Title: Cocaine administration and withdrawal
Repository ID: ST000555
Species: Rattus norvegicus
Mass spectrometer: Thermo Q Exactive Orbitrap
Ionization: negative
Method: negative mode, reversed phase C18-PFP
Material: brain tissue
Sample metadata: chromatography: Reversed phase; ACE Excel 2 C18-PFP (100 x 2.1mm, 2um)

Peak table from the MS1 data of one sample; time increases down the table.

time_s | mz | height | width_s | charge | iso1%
298 | 765.5 | 8.7e3 | 3 | - | -
298 | 454.3 | 8.1e3 | 3 | - | -
298 | 358.2 | 7.3e3 | 3 | - | -
299 | 400.4 | 2.3e4 | 2 | - | -
299 | 449.3 | 2.1e4 | 2 | 1 | 46
299 | 380.1 | 1.0e4 | 3 | - | -
299 | 382.2 | 9.5e3 | 2 | - | -
299 | 203.2 | 8.7e3 | 2 | - | -
299 | 93.0 | 8.5e3 | 134 | - | -
299 | 583.3 | 7.1e3 | 3 | 1 | 59
299 | 996.6 | 7.0e3 | 4 | - | -
299 | 350.2 | 6.7e3 | 3 | - | -
299 | 389.4 | 6.4e3 | 2 | - | -
299 | 390.3 | 6.1e3 | 5 | - | -
299 | 374.3 | 6.0e3 | 4 | - | -
299 | 325.3 | 3.0e4 | 3 | 1 | 24
299 | 536.4 | 2.4e4 | 2 | 1 | 38
299 | 475.4 | 1.8e4 | 2 | 1 | 37
299 | 277.3 | 1.6e4 | 2 | 1 | 20
299 | 474.6 | 1.2e4 | 3 | - | -
299 | 603.1 | 1.0e4 | 3 | - | -
299 | 369.1 | 1.0e4 | 2 | - | -
299 | 195.1 | 3.0e4 | 2 | - | -
299 | 248.2 | 2.2e4 | 3 | - | -
299 | 519.2 | 1.8e4 | 3 | 1 | 43
299 | 602.2 | 1.3e4 | 3 | - | -
299 | 990.7 | 1.0e4 | 4 | - | -
299 | 579.5 | 9.6e3 | 2 | 1 | 41
299 | 487.3 | 8.7e3 | 5 | - | -
299 | 708.1 | 6.6e3 | 2 | - | -
299 | 504.3 | 5.9e3 | 5 | - | -
300 | 343.3 | 2.6e4 | 2 | 1 | 32
300 | 999.1 | 6.1e3 | 3 | - | -
300 | 879.1 | 7.0e3 | 4 | - | -
300 | 552.4 | 6.8e3 | 6 | - | -
300 | 918.1 | 6.7e3 | 3 | - | -
300 | 495.3 | 5.9e3 | 14 | - | -
301 | 257.2 | 3.0e4 | 2 | - | -
301 | 943.4 | 3.0e4 | 1 | 1 | 59
301 | 429.3 | 2.6e4 | 2 | - | -
301 | 859.5 | 2.3e4 | 1 | 1 | 54
301 | 539.1 | 2.2e4 | 2 | 1 | 57
301 | 903.2 | 2.2e4 | 2 | 1 | 60
301 | 596.8 | 1.8e4 | 1 | - | -
301 | 556.9 | 1.4e4 | 2 | - | -
301 | 575.1 | 1.3e4 | 3 | - | -
301 | 619.1 | 1.0e4 | 3 | - | -
301 | 895.4 | 9.6e3 | 3 | - | -
301 | 355.2 | 8.6e3 | 7 | - | -
301 | 443.2 | 7.8e3 | 2 | - | -
301 | 453.3 | 7.3e3 | 5 | - | -
301 | 852.4 | 7.3e3 | 4 | - | -
301 | 897.6 | 7.1e3 | 3 | - | -
301 | 507.2 | 7.0e3 | 4 | - | -
301 | 506.2 | 6.7e3 | 5 | - | -
301 | 853.5 | 6.5e3 | 4 | - | -
301 | 447.3 | 3.4e4 | 3 | 1 | 34
301 | 239.1 | 2.6e4 | 3 | - | -
301 | 313.3 | 2.4e4 | 5 | - | -
301 | 292.1 | 2.4e4 | 2 | - | -
301 | 215.2 | 1.7e4 | 2 | - | -
301 | 217.2 | 1.0e4 | 2 | - | -
301 | 629.4 | 9.1e3 | 3 | - | -
301 | 553.2 | 8.5e3 | 3 | - | -
301 | 872.4 | 8.3e3 | 3 | - | -
301 | 700.3 | 7.0e3 | 6 | - | -
301 | 532.3 | 6.7e3 | 3 | - | -
301 | 574.5 | 6.0e3 | 5 | - | -
302 | 271.2 | 2.3e4 | 2 | - | -
302 | 211.1 | 2.2e4 | 3 | 1 | 16
302 | 531.0 | 1.0e4 | 2 | - | -
302 | 511.3 | 7.8e3 | 6 | - | -
302 | 791.0 | 5.9e3 | 3 | - | -
302 | 227.2 | 3.6e4 | 2 | 1 | 18
302 | 299.0 | 3.5e4 | 2 | 1 | 25
302 | 449.2 | 3.0e4 | 2 | 1 | 32
302 | 235.2 | 2.5e4 | 3 | - | -
302 | 195.1 | 1.7e4 | 2 | - | -
302 | 341.3 | 1.6e4 | 3 | - | -
302 | 189.0 | 8.0e3 | 7 | - | -
302 | 258.2 | 7.4e3 | 3 | - | -
302 | 607.4 | 2.8e4 | 3 | 1 | 39
302 | 285.2 | 1.6e4 | 4 | - | -
302 | 830.1 | 6.3e3 | 4 | - | -
302 | 477.0 | 6.1e3 | 5 | - | -
303 | 353.2 | 1.2e4 | 5 | - | -
303 | 417.2 | 1.1e4 | 2 | - | -
303 | 414.5 | 7.6e3 | 4 | - | -
303 | 418.3 | 6.9e3 | 6 | - | -
303 | 637.4 | 6.5e3 | 3 | - | -
303 | 923.9 | 6.3e3 | 5 | - | -
303 | 230.2 | 1.3e4 | 2 | - | -
303 | 961.5 | 1.2e4 | 2 | - | -
303 | 505.2 | 9.0e3 | 2 | - | -
303 | 386.3 | 7.2e3 | 6 | - | -
303 | 881.8 | 6.9e3 | 2 | - | -
303 | 441.5 | 6.5e3 | 2 | - | -
303 | 652.7 | 6.4e3 | 9 | - | -
303 | 720.5 | 6.1e3 | 7 | - | -
303 | 274.0 | 6.0e3 | 2 | - | -
303 | 892.0 | 5.9e3 | 7 | - | -
304 | 291.2 | 1.5e4 | 7 | - | -
304 | 206.4 | 1.3e4 | 3 | - | -
304 | 869.0 | 1.2e4 | 1 | - | -
304 | 284.3 | 1.0e4 | 4 | - | -
304 | 436.8 | 9.6e3 | 2 | - | -
304 | 920.1 | 9.0e3 | 2 | - | -
304 | 806.3 | 8.1e3 | 6 | - | -
304 | 890.2 | 6.4e3 | 3 | - | -
304 | 561.5 | 5.8e3 | 5 | - | -
304 | 194.1 | 3.1e4 | 2 | - | -
304 | 657.3 | 2.1e4 | 2 | - | -
304 | 396.1 | 1.1e4 | 4 | - | -
304 | 678.3 | 7.9e3 | 2 | - | -
304 | 936.8 | 7.5e3 | 5 | 1 | 78
304 | 689.4 | 6.9e3 | 4 | - | -
304 | 352.4 | 6.8e3 | 3 | - | -
304 | 723.0 | 6.4e3 | 6 | - | -
304 | 757.3 | 6.2e3 | 10 | - | -
304 | 502.5 | 6.2e3 | 2 | - | -
305 | 462.8 | 2.4e4 | 2 | - | -
305 | 185.1 | 2.4e4 | 10 | 1 | 21
305 | 361.2 | 2.2e4 | 3 | - | -
305 | 233.2 | 1.1e4 | 3 | - | -
305 | 205.1 | 1.1e4 | 3 | - | -
305 | 953.3 | 1.0e4 | 5 | - | -
305 | 342.2 | 1.0e4 | 1 | - | -
305 | 955.0 | 9.9e3 | 5 | - | -
305 | 774.5 | 9.5e3 | 3 | - | -
305 | 952.4 | 9.5e3 | 4 | - | -
305 | 864.4 | 7.8e3 | 3 | - | -
305 | 494.3 | 7.7e3 | 3 | - | -
305 | 467.2 | 7.7e3 | 2 | - | -
305 | 149.2 | 7.5e3 | 3 | - | -
305 | 822.2 | 7.2e3 | 3 | - | -
305 | 349.1 | 7.1e3 | 5 | - | -
305 | 524.4 | 6.9e3 | 2 | - | -
305 | 957.3 | 6.1e3 | 9 | - | -
305 | 334.5 | 1.1e4 | 4 | - | -
305 | 385.3 | 1.0e4 | 3 | - | -
305 | 825.4 | 9.7e3 | 4 | - | -
305 | 833.5 | 7.7e3 | 8 | - | -
305 | 762.0 | 7.2e3 | 3 | - | -
305 | 621.3 | 7.1e3 | 5 | - | -
305 | 712.5 | 7.1e3 | 2 | - | -
305 | 481.3 | 6.4e3 | 8 | - | -
305 | 517.2 | 1.7e4 | 3 | 1 | 43
305 | 209.2 | 1.4e4 | 2 | - | -
305 | 813.6 | 9.8e3 | 4 | - | -
305 | 634.3 | 7.9e3 | 3 | - | -
305 | 934.5 | 6.9e3 | 3 | - | -
305 | 895.0 | 6.2e3 | 3 | - | -
305 | 450.2 | 5.8e3 | 7 | - | -
306 | 382.4 | 1.3e4 | 2 | - | -
306 | 367.3 | 1.1e4 | 3 | - | -
306 | 412.3 | 9.6e3 | 3 | - | -
306 | 245.3 | 9.5e3 | 2 | - | -
306 | 986.2 | 8.5e3 | 3 | - | -
306 | 633.5 | 7.7e3 | 3 | - | -
306 | 966.4 | 7.5e3 | 11 | - | -
306 | 650.4 | 5.9e3 | 3 | - | -
306 | 265.2 | 2.1e4 | 3 | - | -
306 | 717.4 | 1.1e4 | 2 | - | -
306 | 805.2 | 7.2e3 | 3 | - | -
306 | 834.1 | 7.1e3 | 3 | - | -
306 | 760.8 | 7.0e3 | 3 | - | -
306 | 737.1 | 6.6e3 | 4 | - | -
306 | 521.3 | 5.8e3 | 5 | - | -
307 | 315.3 | 3.2e4 | 2 | - | -
307 | 430.3 | 1.4e4 | 5 | - | -
307 | 701.3 | 1.3e4 | 2 | - | -
307 | 325.3 | 1.3e4 | 3 | - | -
307 | 810.2 | 9.1e3 | 5 | - | -
307 | 687.0 | 8.1e3 | 2 | - | -
307 | 973.3 | 7.3e3 | 5 | - | -
307 | 763.5 | 6.2e3 | 7 | - | -
307 | 643.3 | 6.1e3 | 8 | - | -
307 | 301.1 | 2.2e4 | 2 | 1 | 26
307 | 463.2 | 2.2e4 | 2 | - | -
307 | 999.0 | 2.2e4 | 3 | - | -
307 | 611.3 | 1.8e4 | 2 | - | -
307 | 801.0 | 1.1e4 | 3 | - | -
307 | 958.3 | 8.9e3 | 3 | - | -
307 | 703.4 | 8.5e3 | 2 | - | -
307 | 905.0 | 7.4e3 | 2 | - | -
307 | 432.4 | 7.2e3 | 3 | - | -
307 | 300.4 | 6.3e3 | 3 | - | -
308 | 329.3 | 2.6e4 | 2 | - | -
308 | 900.3 | 1.5e4 | 3 | - | -
308 | 337.2 | 1.4e4 | 3 | 1 | 34
308 | 786.2 | 1.1e4 | 4 | 1 | 45
308 | 725.3 | 9.6e3 | 3 | - | -
308 | 808.9 | 9.2e3 | 2 | - | -
308 | 820.3 | 8.4e3 | 2 | - | -
308 | 966.8 | 8.3e3 | 5 | - | -
308 | 444.2 | 7.3e3 | 5 | - | -
308 | 377.0 | 7.0e3 | 8 | - | -
308 | 826.4 | 6.2e3 | 3 | - | -
308 | 771.1 | 5.9e3 | 2 | - | -
308 | 889.2 | 5.8e3 | 5 | - | -
